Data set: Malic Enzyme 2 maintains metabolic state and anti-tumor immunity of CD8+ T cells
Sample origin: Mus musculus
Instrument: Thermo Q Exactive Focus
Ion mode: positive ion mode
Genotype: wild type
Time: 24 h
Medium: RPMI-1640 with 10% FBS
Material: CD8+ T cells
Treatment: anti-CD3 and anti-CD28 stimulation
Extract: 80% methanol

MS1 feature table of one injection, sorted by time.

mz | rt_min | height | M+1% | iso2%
88.076 | 9.30 | 1.1e6 | - | -
89.107 | 9.30 | 6.8e5 | - | -
156.150 | 9.30 | 3.2e5 | - | -
195.011 | 9.30 | 2.1e5 | 15 | -
323.003 | 9.30 | 1.9e5 | - | -
189.007 | 9.30 | 1.4e5 | - | -
375.322 | 9.30 | 1.1e5 | - | -
135.003 | 9.32 | 6.5e5 | - | -
103.123 | 9.32 | 1.4e5 | - | -
142.134 | 9.32 | 1.1e5 | - | -
146.165 | 9.33 | 7.9e5 | - | -
309.127 | 9.33 | 5.6e5 | 18 | -
375.098 | 9.33 | 3.5e5 | - | -
210.989 | 9.33 | 2.5e5 | - | -
228.999 | 9.33 | 2.1e5 | - | -
431.384 | 9.33 | 1.9e5 | - | -
292.992 | 9.33 | 1.8e5 | - | -
115.123 | 9.33 | 1.5e5 | - | -
397.080 | 9.33 | 1.2e5 | - | -
191.040 | 9.33 | 1.2e5 | - | -
171.149 | 9.35 | 1.1e6 | - | -
242.100 | 9.35 | 5.7e5 | 12 | -
220.118 | 9.36 | 1.8e6 | 10 | -
237.010 | 9.36 | 1.2e5 | - | -
112.978 | 9.38 | 3.4e5 | - | -
532.124 | 9.38 | 2.2e5 | 26 | -
159.169 | 9.38 | 1.7e5 | - | -
134.997 | 9.38 | 1.2e5 | - | -
90.055 | 9.38 | 1.2e5 | - | -
116.986 | 9.39 | 5.7e5 | - | -
144.032 | 9.39 | 3.5e5 | - | -
125.025 | 9.39 | 1.3e5 | - | -
202.107 | 9.39 | 1.0e5 | - | -
104.992 | 9.41 | 1.5e6 | - | -
177.007 | 9.41 | 3.5e5 | - | -
98.975 | 9.42 | 2.2e6 | 3 | -
199.039 | 9.42 | 5.5e5 | 8 | -
183.061 | 9.42 | 2.6e5 | - | -
160.045 | 9.42 | 2.4e5 | 18 | 19
248.966 | 9.42 | 2.1e5 | - | -
202.056 | 9.42 | 2.0e5 | - | -
282.013 | 9.42 | 1.9e5 | - | -
302.974 | 9.42 | 1.7e5 | - | -
274.975 | 9.42 | 1.6e5 | - | -
166.963 | 9.42 | 1.6e5 | - | -
300.024 | 9.42 | 1.5e5 | - | -
316.002 | 9.42 | 1.3e5 | - | -
142.035 | 9.44 | 2.1e6 | 5 | 1
200.023 | 9.44 | 2.0e6 | 7 | -
180.978 | 9.44 | 2.0e6 | 4 | -
262.981 | 9.44 | 1.5e6 | - | -
124.024 | 9.44 | 8.2e5 | - | -
198.989 | 9.44 | 6.3e5 | - | -
184.045 | 9.44 | 6.1e5 | 15 | 15
166.052 | 9.44 | 5.0e5 | 11 | 9
297.991 | 9.44 | 4.4e5 | 12 | -
218.034 | 9.44 | 3.7e5 | - | -
176.023 | 9.44 | 3.6e5 | - | -
338.968 | 9.44 | 3.1e5 | - | -
90.977 | 9.44 | 3.0e5 | - | -
158.996 | 9.44 | 2.6e5 | - | -
185.021 | 9.44 | 2.1e5 | - | -
222.055 | 9.44 | 2.0e5 | - | -
330.969 | 9.44 | 1.5e5 | - | -
196.918 | 9.44 | 1.5e5 | - | -
420.971 | 9.44 | 1.4e5 | - | -
162.005 | 9.44 | 1.4e5 | - | -
256.965 | 9.44 | 1.3e5 | - | -
172.980 | 9.44 | 1.2e5 | - | -
222.005 | 9.45 | 5.0e5 | 8 | -
154.005 | 9.45 | 3.5e5 | - | -
143.995 | 9.45 | 3.4e5 | - | -
198.044 | 9.45 | 2.2e5 | - | -
241.050 | 9.45 | 1.9e5 | - | -
264.082 | 9.45 | 1.6e5 | - | -
247.004 | 9.47 | 3.3e5 | - | -
184.003 | 9.47 | 1.5e5 | - | -
204.940 | 9.47 | 1.4e5 | - | -
139.018 | 9.47 | 1.1e5 | - | -
220.971 | 9.48 | 3.4e5 | - | -
187.945 | 9.48 | 2.5e5 | - | -
344.985 | 9.48 | 2.4e5 | - | -
140.005 | 9.48 | 1.3e5 | - | -
278.955 | 9.48 | 1.3e5 | - | -
296.957 | 9.48 | 1.2e5 | - | -
104.992 | 9.50 | 2.3e6 | - | -
244.932 | 9.50 | 1.2e5 | - | -
237.944 | 9.50 | 1.2e5 | - | -
143.036 | 9.51 | 2.8e5 | - | -
138.968 | 9.51 | 2.4e5 | - | -
139.123 | 9.51 | 1.0e5 | - | -
211.970 | 9.53 | 1.1e5 | - | -
250.000 | 9.55 | 1.3e5 | - | -
202.921 | 9.55 | 1.0e5 | - | -
269.044 | 9.56 | 3.6e5 | - | -
246.028 | 9.56 | 1.8e5 | - | -
313.954 | 9.56 | 1.4e5 | - | -
253.067 | 9.56 | 1.4e5 | - | -
174.014 | 9.58 | 1.0e6 | 5 | -
139.050 | 9.58 | 4.5e5 | - | -
168.063 | 9.58 | 1.9e5 | - | -
198.087 | 9.58 | 1.8e5 | - | -
249.016 | 9.58 | 1.7e5 | - | -
347.020 | 9.58 | 1.5e5 | - | -
325.038 | 9.59 | 7.6e5 | 10 | -
130.050 | 9.59 | 4.0e5 | - | -
195.996 | 9.59 | 3.8e5 | - | -
303.056 | 9.59 | 1.9e5 | - | -
281.048 | 9.59 | 1.8e5 | - | -
258.991 | 9.59 | 1.6e5 | - | -
152.032 | 9.59 | 1.5e5 | - | -
341.012 | 9.59 | 1.4e5 | - | -
476.063 | 9.59 | 1.3e5 | - | -
410.016 | 9.59 | 1.3e5 | - | -
189.988 | 9.59 | 1.2e5 | - | -
251.124 | 9.59 | 1.1e5 | - | -
321.010 | 9.62 | 2.1e5 | - | -
188.071 | 9.68 | 1.2e6 | 12 | -
205.097 | 9.68 | 8.2e5 | 12 | -
169.986 | 9.73 | 1.8e6 | 3 | -
357.088 | 9.73 | 2.4e5 | 17 | -
397.080 | 9.73 | 2.1e5 | - | -
235.129 | 9.73 | 1.8e5 | - | -
254.136 | 9.73 | 1.2e5 | - | -
238.093 | 9.74 | 2.0e5 | - | -
309.127 | 9.76 | 7.1e5 | 18 | -
375.099 | 9.76 | 6.6e5 | 18 | -
210.050 | 9.76 | 3.4e5 | 15 | -
131.118 | 9.76 | 1.6e5 | - | -
149.060 | 9.76 | 1.4e5 | - | -
146.118 | 9.78 | 1.1e5 | - | -
185.960 | 9.79 | 3.9e5 | - | -
108.011 | 9.79 | 1.5e5 | - | -
103.054 | 9.79 | 1.2e5 | - | -
148.004 | 9.81 | 1.8e6 | 2 | 5
316.983 | 9.81 | 6.7e5 | 4 | 9
121.084 | 9.81 | 2.6e5 | - | -
332.957 | 9.81 | 1.9e5 | - | -
209.978 | 9.81 | 1.8e5 | - | -
441.997 | 9.81 | 1.7e5 | - | -
251.037 | 9.81 | 1.7e5 | - | -
420.015 | 9.81 | 1.7e5 | - | -
295.001 | 9.81 | 1.6e5 | - | -
463.979 | 9.82 | 2.7e5 | - | -
204.996 | 9.82 | 1.6e5 | - | -
374.941 | 9.82 | 1.3e5 | - | -
246.022 | 9.82 | 1.0e5 | - | -
169.986 | 9.84 | 2.2e6 | - | -
253.127 | 9.84 | 8.0e5 | 9 | -
231.145 | 9.84 | 5.6e5 | - | -
174.124 | 9.84 | 1.7e5 | - | -
254.963 | 9.85 | 2.1e5 | - | -
401.960 | 9.85 | 1.7e5 | - | -
663.454 | 9.87 | 1.7e5 | - | -
178.134 | 9.88 | 1.3e5 | - | -
115.123 | 9.90 | 2.0e5 | - | -
244.093 | 9.90 | 1.0e5 | - | -
112.051 | 9.90 | 1.0e5 | - | -
266.075 | 9.93 | 2.0e5 | - | -
405.988 | 9.93 | 1.7e5 | - | -
257.074 | 9.93 | 1.2e5 | - | -
288.087 | 9.94 | 1.9e5 | - | -
339.345 | 9.94 | 1.5e5 | - | -
361.327 | 9.94 | 1.5e5 | - | -
336.984 | 9.94 | 1.5e5 | - | -
468.007 | 9.96 | 2.2e5 | - | -
557.013 | 9.96 | 1.5e5 | - | -
623.060 | 9.96 | 1.3e5 | - | -
392.313 | 9.96 | 1.2e5 | - | -
161.024 | 9.96 | 1.2e5 | - | -
174.014 | 9.97 | 1.6e6 | 7 | -
325.038 | 9.97 | 1.1e6 | 12 | -
321.010 | 9.97 | 6.9e5 | 8 | -
472.035 | 9.97 | 4.3e5 | 15 | -
476.063 | 9.97 | 3.1e5 | 20 | -
627.088 | 9.97 | 1.9e5 | - | -
189.988 | 9.97 | 1.5e5 | - | -
358.368 | 9.97 | 1.3e5 | - | -
304.261 | 9.97 | 1.3e5 | - | -
84.044 | 9.97 | 1.3e5 | - | -
617.042 | 9.97 | 1.2e5 | - | -
413.266 | 9.97 | 1.1e5 | - | -
253.067 | 9.97 | 1.1e5 | - | -
621.070 | 9.97 | 1.1e5 | - | -
152.032 | 9.99 | 4.4e5 | - | -
299.028 | 9.99 | 1.8e5 | - | -
408.308 | 9.99 | 1.6e5 | 28 | -
244.079 | 9.99 | 1.6e5 | - | -
347.020 | 9.99 | 1.5e5 | - | -
239.001 | 9.99 | 1.5e5 | - | -
466.018 | 9.99 | 1.4e5 | - | -
488.009 | 9.99 | 1.1e5 | - | -
425.990 | 9.99 | 1.1e5 | - | -
281.074 | 9.99 | 1.1e5 | - | -
130.050 | 10.00 | 5.7e5 | - | -
360.324 | 10.00 | 5.4e5 | - | -
359.124 | 10.00 | 4.6e5 | - | -
303.056 | 10.00 | 3.4e5 | 22 | -
410.016 | 10.00 | 2.6e5 | - | -
341.012 | 10.00 | 2.4e5 | - | -
